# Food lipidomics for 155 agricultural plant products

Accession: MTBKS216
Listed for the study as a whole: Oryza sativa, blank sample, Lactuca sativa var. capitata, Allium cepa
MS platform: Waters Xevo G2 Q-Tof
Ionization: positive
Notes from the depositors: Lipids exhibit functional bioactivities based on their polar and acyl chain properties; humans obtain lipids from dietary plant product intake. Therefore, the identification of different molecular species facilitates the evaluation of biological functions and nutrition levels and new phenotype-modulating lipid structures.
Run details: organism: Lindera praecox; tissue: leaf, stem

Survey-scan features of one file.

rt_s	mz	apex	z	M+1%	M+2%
514	729.6952	5.4e2	-	-	-
514	912.7957	5.3e2	-	-	-
514	832.7356	5.1e2	-	-	-
514	615.5964	4.1e2	-	-	-
514	279.1597	3.0e2	-	-	-
515	810.7571	1.5e3	-	-	-
515	728.6805	1.2e3	-	-	-
515	170.1303	7.5e2	-	-	-
515	944.8167	6.4e2	-	-	-
515	991.8705	5.6e2	-	-	-
515	748.7430	3.4e2	-	-	-
516	831.7200	1.1e3	-	-	-
516	669.6127	1.1e3	-	-	-
516	814.7679	9.1e2	1	67	-
516	925.5767	7.4e2	1	64	39
516	924.5760	7.0e2	-	-	-
516	829.7621	5.7e2	-	-	-
516	714.4952	3.3e2	-	-	-
516	838.7487	3.1e2	-	-	-
517	836.7763	1.6e3	-	-	-
517	994.8515	1.5e3	-	-	-
517	905.7489	9.9e2	-	-	-
517	714.6730	9.6e2	-	-	-
517	825.7955	6.1e2	-	-	-
517	111.0932	5.0e2	-	-	-
517	1037.8867	3.9e2	-	-	-
517	170.1375	3.8e2	-	-	-
517	872.5379	3.2e2	-	-	-
517	906.7646	8.7e2	-	-	-
517	684.6609	7.2e2	-	-	-
517	753.6977	6.7e2	1	64	-
517	171.1478	5.6e2	-	-	-
517	1008.8870	5.6e2	-	-	-
517	863.7986	4.9e2	-	-	-
517	155.1184	3.3e2	-	-	-
517	967.8356	2.9e2	-	-	-
518	871.5749	1.5e3	-	-	-
518	111.0901	7.3e2	-	-	-
518	914.8110	5.6e2	-	-	-
518	944.8604	5.4e2	-	-	-
518	837.7932	4.5e2	-	-	-
518	1365.9616	3.7e2	-	-	-
519	943.8415	1.5e3	-	-	-
519	995.8519	1.1e3	-	-	-
519	928.8342	1.1e3	-	-	-
519	713.6711	8.2e2	-	-	-
519	690.5098	7.5e2	-	-	-
519	831.7321	6.2e2	-	-	-
519	1016.9064	4.7e2	1	34	-
519	952.8425	4.4e2	-	-	-
519	716.5220	3.6e2	-	-	-
519	338.3362	3.4e2	-	-	-
519	537.4415	6.5e2	-	-	-
519	970.8500	5.8e2	-	-	-
519	667.6286	4.8e2	-	-	-
519	155.1098	3.3e2	-	-	-
519	1004.8532	3.3e2	-	-	-
519	1094.9844	2.9e2	-	-	-
520	395.3665	1.4e3	-	-	-
520	837.7684	8.4e2	-	-	-
520	1015.8313	3.7e2	-	-	-
521	691.6194	1.1e3	-	-	-
521	905.7616	8.7e2	-	-	-
521	1018.8767	7.6e2	-	-	-
521	906.7530	4.0e2	-	-	-
521	1017.8539	3.4e2	-	-	-
521	290.2823	3.1e2	-	-	-
521	903.8088	1.9e3	1	36	-
521	842.7734	7.6e2	1	54	-
521	711.6850	5.8e2	-	-	-
521	810.7463	3.5e2	-	-	-
521	128.1094	3.5e2	-	-	-
522	1009.7295	1.2e3	-	-	-
522	987.8492	6.3e2	-	-	-
522	840.7624	5.3e2	-	-	-
522	883.7884	3.5e2	-	-	-
522	801.7414	1.7e3	1	22	-
522	962.8956	6.3e2	-	-	-
522	841.7822	5.7e2	-	-	-
522	1014.8308	4.5e2	-	-	-
522	852.7764	3.6e2	-	-	-
522	379.3300	3.0e2	-	-	-
522	693.6567	2.9e2	-	-	-
523	1011.7271	1.3e3	1	54	-
523	1036.9030	5.3e2	-	-	-
523	885.8108	4.1e2	1	76	-
523	716.5098	3.6e2	-	-	-
523	1064.8796	3.6e2	-	-	-
523	894.5491	3.0e2	-	-	-
523	950.8306	1.6e3	-	-	-
523	951.8111	5.0e2	-	-	-
523	988.8526	4.3e2	-	-	-
523	865.7816	2.9e2	-	-	-
524	721.7381	8.2e2	-	-	-
524	1009.7176	7.7e2	-	-	-
524	939.8208	5.1e2	-	-	-
524	904.8032	5.1e2	-	-	-
524	873.5724	4.6e2	-	-	-
524	688.4872	4.5e2	-	-	-
524	938.8046	4.5e2	-	-	-
524	756.5474	4.4e2	-	-	-
524	1046.9064	4.2e2	-	-	-
524	155.1183	4.2e2	-	-	-
524	151.1225	4.1e2	-	-	-
524	810.7263	7.7e2	-	-	-
524	851.7911	6.4e2	-	-	-
524	893.5363	5.3e2	-	-	-
524	712.6829	4.7e2	-	-	-
524	992.8780	3.4e2	-	-	-
524	929.8195	3.3e2	-	-	-
524	391.2843	1.2e3	1	20	-
524	904.8350	4.8e2	-	-	-
524	828.7749	4.0e2	-	-	-
524	859.8156	3.0e2	-	-	-
525	203.1799	8.4e2	-	-	-
525	949.7944	7.3e2	-	-	-
525	837.7798	5.9e2	1	53	-
525	427.3809	5.5e2	-	-	-
525	998.9733	4.6e2	-	-	-
525	722.7369	3.6e2	-	-	-
525	1236.0600	3.4e2	-	-	-
525	963.8953	3.3e2	-	-	-
525	221.1889	1.4e3	-	-	-
526	1020.8678	1.1e3	1	58	-
526	537.4410	7.6e2	-	-	-
526	888.7893	1.3e3	1	63	-
526	992.8419	1.1e3	-	-	-
526	872.5661	8.5e2	-	-	-
526	866.8202	7.7e2	-	-	-
526	938.8208	4.8e2	-	-	-
527	888.8010	1.4e3	1	62	-
527	969.7527	5.6e2	-	-	-
527	167.0342	4.9e2	-	-	-
527	1035.8668	4.9e2	-	-	-
527	985.7375	4.1e2	-	-	-
527	1055.6793	1.0e3	-	-	-
527	147.9348	5.9e2	-	-	-
527	1205.8169	3.3e2	-	-	-
527	1206.8437	3.1e2	-	-	-
528	1055.6894	1.1e3	-	-	-
528	968.8697	7.9e2	-	-	-
528	995.8785	5.4e2	-	-	-
528	942.8280	3.8e2	-	-	-
528	1094.9112	2.9e2	-	-	-
528	1010.8598	2.9e2	-	-	-
529	383.3637	1.5e3	-	-	-
529	384.3771	5.0e2	-	-	-
529	1034.8400	4.9e2	-	-	-
529	895.8547	4.7e2	-	-	-
529	1235.0102	4.5e2	-	-	-
529	1080.8853	4.2e2	-	-	-
529	1080.9233	4.0e2	-	-	-
529	947.7782	3.1e2	-	-	-
529	891.8124	1.4e3	-	-	-
529	927.8261	1.1e3	-	-	-
529	1046.9089	1.0e3	-	-	-
529	1047.8972	8.8e2	-	-	-
529	1053.6833	7.2e2	-	-	-
529	1080.9040	4.6e2	-	-	-
529	920.8249	4.3e2	-	-	-
529	1047.9439	4.2e2	-	-	-
529	1043.8146	3.8e2	-	-	-
529	970.7573	3.8e2	-	-	-
529	692.6287	3.4e2	-	-	-
530	736.7568	7.7e2	-	-	-
530	1023.8684	6.9e2	-	-	-
530	855.7382	6.8e2	-	-	-
530	683.6318	6.2e2	-	-	-
530	952.8246	5.6e2	-	-	-
530	1024.9137	5.4e2	-	-	-
530	1056.6927	5.3e2	-	-	-
530	897.7054	3.1e2	-	-	-
531	1022.8956	1.9e3	-	-	-
531	719.7139	5.3e2	-	-	-
531	125.1068	3.9e2	-	-	-
531	1050.9230	3.7e2	-	-	-
531	1063.9148	3.5e2	-	-	-
531	797.7362	3.5e2	-	-	-
531	920.8795	3.1e2	-	-	-
532	1048.9029	1.3e3	-	-	-
532	705.6386	7.6e2	-	-	-
532	1008.8418	5.4e2	-	-	-
532	832.7511	4.2e2	-	-	-
532	853.8025	3.6e2	-	-	-
532	895.8065	3.4e2	-	-	-
533	892.8544	8.7e2	-	-	-
533	1235.0357	4.8e2	-	-	-
533	832.7888	4.4e2	-	-	-
533	1019.8701	3.9e2	-	-	-
533	1007.8927	3.6e2	-	-	-
533	836.7224	3.3e2	-	-	-
533	1024.8621	3.3e2	-	-	-
534	791.7303	1.1e3	-	-	-
534	992.8751	9.3e2	-	-	-
534	893.8369	7.5e2	-	-	-
534	999.9598	4.8e2	-	-	-
534	900.7806	4.6e2	-	-	-
534	1024.8906	4.3e2	-	-	-
534	906.8482	4.3e2	-	-	-
535	149.0252	8.3e2	-	-	-
